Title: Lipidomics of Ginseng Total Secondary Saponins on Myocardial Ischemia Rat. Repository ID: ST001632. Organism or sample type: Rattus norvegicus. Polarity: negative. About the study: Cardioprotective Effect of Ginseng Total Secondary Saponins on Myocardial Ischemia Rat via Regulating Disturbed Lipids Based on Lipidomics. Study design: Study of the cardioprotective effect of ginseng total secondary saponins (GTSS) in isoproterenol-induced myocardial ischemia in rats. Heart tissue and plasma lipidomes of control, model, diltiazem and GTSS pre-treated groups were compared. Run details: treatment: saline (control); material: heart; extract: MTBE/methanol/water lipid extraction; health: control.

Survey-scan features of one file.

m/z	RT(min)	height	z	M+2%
836.588	3.42	2.5e4	1	-
661.276	6.59	2.1e5	1	5
683.258	6.59	3.2e4	1	-
943.654	6.59	2.4e4	1	11
1056.740	6.61	1.6e4	1	-
623.237	6.70	1.1e5	1	4
601.255	6.72	5.7e5	1	4
691.225	6.76	1.8e4	-	-
586.316	6.94	3.0e4	1	-
498.264	7.01	2.7e4	1	-
595.290	7.05	8.1e4	1	4
619.288	7.10	3.7e5	1	4
687.276	7.10	5.0e4	1	6
854.581	7.14	1.7e4	-	-
741.496	7.14	1.5e4	-	-
568.269	7.16	6.3e4	1	5
740.493	7.19	3.8e4	-	-
713.474	7.19	2.6e4	-	-
826.559	7.19	2.3e4	1	30
544.269	7.21	5.0e4	1	-
853.578	7.21	3.5e4	-	-
595.290	7.23	7.9e4	1	4
619.289	7.27	3.1e5	1	5
687.276	7.27	4.0e4	1	-
538.316	7.30	2.9e4	1	-
989.675	7.34	2.9e4	1	16
1102.761	7.34	1.6e4	1	-
544.269	7.36	2.9e4	1	-
603.271	7.36	2.2e4	1	-
507.273	7.38	5.0e4	1	-
680.317	7.41	2.5e4	1	-
612.329	7.43	4.4e5	1	4
632.317	7.43	6.7e4	1	5
723.501	7.43	2.4e4	1	-
836.586	7.43	1.8e4	1	-
564.329	7.45	1.1e6	1	4
1083.662	7.45	1.0e5	1	20
1155.663	7.47	2.1e4	1	23
504.309	7.47	1.9e4	-	-
1107.662	7.48	1.4e5	1	23
588.329	7.50	1.2e6	1	4
1131.662	7.50	8.9e4	1	21
656.317	7.50	2.1e4	1	-
1067.608	7.52	2.0e5	1	20
528.309	7.52	2.1e4	1	-
592.264	7.52	2.0e4	1	-
524.277	7.54	9.4e5	1	3
1049.562	7.54	1.5e5	1	22
615.269	7.54	2.2e4	-	-
476.278	7.57	1.1e5	1	-
507.272	7.57	1.1e5	1	-
853.575	7.57	1.6e4	-	-
953.563	7.57	1.6e4	1	-
1025.562	7.59	1.7e5	1	-
977.562	7.59	8.9e4	1	15
1001.561	7.60	4.2e5	1	16
1023.543	7.60	2.4e4	1	29
500.277	7.62	1.1e6	1	2
568.265	7.62	3.6e4	-	-
571.288	7.62	1.7e4	-	-
740.491	7.62	1.7e4	-	-
1019.609	7.64	1.5e5	1	15
564.330	7.65	5.2e5	1	4
1043.608	7.65	1.7e5	1	23
1083.661	7.65	4.4e4	1	17
632.317	7.65	2.1e4	1	-
582.282	7.67	9.0e4	1	-
1107.662	7.67	5.8e4	1	24
615.269	7.67	3.6e4	1	-
1131.661	7.67	2.2e4	-	-
592.264	7.67	2.0e4	-	-
588.329	7.69	6.2e5	1	5
483.272	7.69	9.6e4	-	-
1049.562	7.69	9.1e4	1	21
526.284	7.69	2.2e4	-	-
1008.557	7.69	1.6e4	1	-
534.283	7.70	2.6e4	-	-
558.283	7.72	9.4e4	1	-
614.345	7.72	3.8e4	1	-
1020.534	7.72	3.3e4	1	-
1038.581	7.72	1.7e4	-	-
1014.582	7.72	1.7e4	1	-
495.251	7.74	3.1e5	1	-
996.534	7.74	1.0e5	1	-
991.508	7.74	9.3e4	1	18
476.278	7.74	6.9e4	1	-
1054.540	7.74	3.2e4	1	-
500.277	7.75	9.5e5	1	-
967.507	7.75	1.2e5	1	-
953.562	7.75	1.7e4	1	-
522.283	7.75	1.5e4	-	-
1001.560	7.77	4.6e5	1	16
977.561	7.77	1.3e5	1	17
1030.540	7.77	3.1e4	1	-
500.781	7.77	1.7e4	-	-
919.509	7.78	4.1e5	1	13
943.508	7.78	3.4e5	1	16
972.534	7.78	1.8e5	1	16
948.534	7.78	1.7e5	1	14
895.509	7.78	1.5e5	1	12
979.529	7.78	1.8e4	1	-
484.275	7.80	4.6e4	-	-
502.285	7.80	2.5e4	-	-
984.555	7.82	7.7e4	1	16
1027.577	7.82	5.3e4	1	14
500.271	7.82	3.6e4	1	-
1006.540	7.82	3.1e4	1	24
471.251	7.83	3.2e5	1	-
955.529	7.83	1.5e5	1	15
447.251	7.83	1.2e5	1	-
931.530	7.83	9.9e4	1	13
995.608	7.83	6.9e4	1	15
998.551	7.83	3.8e4	1	23
1011.575	7.83	1.9e4	-	-
540.330	7.85	3.8e5	1	2
966.581	7.85	5.4e4	1	17
967.550	7.85	4.6e4	1	17
942.582	7.85	3.9e4	1	17
597.303	7.85	1.9e4	1	-
1035.661	7.85	1.7e4	-	-
978.603	7.86	4.1e4	1	16
483.272	7.88	4.1e5	1	2
558.283	7.88	8.7e4	1	-
590.345	7.88	6.8e4	1	-
539.238	7.88	1.9e4	1	-
614.345	7.90	5.3e4	1	-
551.259	7.90	2.1e4	-	-
924.536	7.91	2.6e4	1	11
900.536	7.91	1.7e4	1	-
953.562	7.91	1.7e4	1	14
905.563	7.93	4.2e4	1	-
936.557	7.93	3.4e4	1	-
1010.571	7.93	3.4e4	-	-
981.545	7.93	2.6e4	1	-
520.265	7.93	2.4e4	1	-
452.278	7.95	5.1e4	1	-
962.573	7.95	4.5e4	1	17
979.578	7.95	3.9e4	1	14
993.566	7.95	3.4e4	1	18
572.298	7.95	1.9e4	1	-
957.547	7.95	1.9e4	1	-
526.293	7.97	3.6e5	1	3
594.280	7.97	2.1e4	1	-
1053.593	7.97	2.0e4	1	23
502.293	7.97	1.6e4	-	-
509.287	7.98	8.3e5	1	2
1019.583	7.98	1.0e5	1	19
1036.588	7.98	6.9e4	1	17
577.275	8.00	4.3e4	1	-
1021.625	8.02	3.7e4	1	20
509.279	8.02	2.2e4	1	-
1072.607	8.02	1.7e4	1	-
540.329	8.04	1.6e6	1	2
1004.619	8.04	1.5e5	1	15
1035.661	8.05	1.9e5	1	16
608.317	8.05	7.3e4	1	5
1103.650	8.05	2.0e4	1	-
497.267	8.07	4.7e4	1	-
992.599	8.07	3.1e4	1	-
1061.676	8.09	1.0e5	1	20
584.298	8.09	1.5e4	1	-
947.609	8.10	1.3e5	1	13
634.332	8.10	3.6e4	-	-
452.272	8.10	2.0e4	-	-
572.298	8.10	1.5e4	1	-
566.345	8.12	9.4e5	1	3
1087.693	8.12	5.0e4	1	17
979.578	8.12	3.2e4	1	-
1047.640	8.12	2.4e4	1	-
973.625	8.14	1.6e5	1	15
905.563	8.15	1.4e5	1	12
962.572	8.17	1.8e5	1	15
1030.634	8.17	9.1e4	1	21
520.265	8.17	4.1e4	1	-
984.553	8.17	1.7e4	1	-
509.287	8.19	1.0e6	1	2
452.278	8.19	1.7e5	1	-
1019.582	8.19	1.4e5	1	17
577.274	8.19	4.2e4	-	-
876.536	8.20	6.3e4	1	10
931.577	8.20	5.1e4	1	14
933.545	8.22	1.4e5	1	14
509.278	8.22	1.5e4	-	-
988.587	8.24	7.5e4	1	19
478.293	8.25	3.0e5	-	-
902.551	8.25	2.7e5	1	11
847.509	8.25	2.6e5	1	11
423.251	8.25	1.4e5	1	-
546.281	8.25	4.2e4	1	-
423.246	8.25	2.4e4	1	-
502.293	8.25	2.1e4	1	-
957.593	8.27	1.7e5	1	14
1005.593	8.27	3.5e4	1	-
924.534	8.27	2.9e4	1	-
950.551	8.27	2.4e4	1	-
491.238	8.27	2.2e4	1	-
1101.755	8.29	1.7e4	-	-
999.640	8.30	1.2e5	1	16
944.598	8.32	1.2e5	1	14
616.361	8.32	5.8e4	1	-
